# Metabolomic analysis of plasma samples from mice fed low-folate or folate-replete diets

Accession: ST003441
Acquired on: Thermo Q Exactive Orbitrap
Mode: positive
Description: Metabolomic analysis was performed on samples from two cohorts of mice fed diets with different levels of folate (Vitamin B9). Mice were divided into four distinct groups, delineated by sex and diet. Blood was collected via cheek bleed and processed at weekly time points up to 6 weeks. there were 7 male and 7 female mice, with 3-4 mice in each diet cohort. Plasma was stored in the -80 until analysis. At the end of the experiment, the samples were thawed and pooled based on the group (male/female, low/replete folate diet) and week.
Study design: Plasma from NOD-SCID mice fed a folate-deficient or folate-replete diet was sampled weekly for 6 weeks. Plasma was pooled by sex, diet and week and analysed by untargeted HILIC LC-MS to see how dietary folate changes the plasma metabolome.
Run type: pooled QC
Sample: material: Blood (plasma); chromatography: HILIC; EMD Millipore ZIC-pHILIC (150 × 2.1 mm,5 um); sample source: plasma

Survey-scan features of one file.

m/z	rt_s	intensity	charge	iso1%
261.160	327	5.2e4	-	-
232.118	327	4.6e4	-	-
106.086	327	4.4e4	-	-
486.281	327	4.4e4	-	-
144.976	327	3.9e4	-	-
394.352	327	3.9e4	-	-
135.097	328	5.0e4	-	-
171.100	328	4.5e4	-	-
100.039	329	4.8e4	-	-
438.379	329	4.0e4	-	-
185.117	330	4.4e4	-	-
413.266	332	5.3e4	-	-
183.113	332	4.2e4	-	-
273.134	333	3.7e4	-	-
85.076	335	2.0e5	-	-
132.097	335	4.5e4	-	-
324.845	337	1.7e5	-	-
322.847	337	1.5e5	-	-
326.844	337	9.2e4	-	-
221.035	337	8.4e4	-	-
215.035	337	4.9e4	-	-
121.072	338	2.0e5	-	-
137.082	338	5.6e4	-	-
550.411	338	4.9e4	-	-
578.867	338	4.1e4	-	-
238.180	338	4.0e4	-	-
441.297	338	3.8e4	-	-
262.165	339	1.5e5	-	-
303.228	339	5.8e4	-	-
522.379	339	4.7e4	-	-
209.092	340	2.4e5	-	-
132.096	340	7.6e4	-	-
135.107	340	7.2e4	-	-
371.217	340	5.2e4	-	-
192.066	341	1.3e5	-	-
521.330	341	6.4e4	-	-
254.175	341	5.3e4	-	-
216.058	341	3.9e4	-	-
514.313	343	2.7e5	1	27
176.066	343	1.7e5	-	-
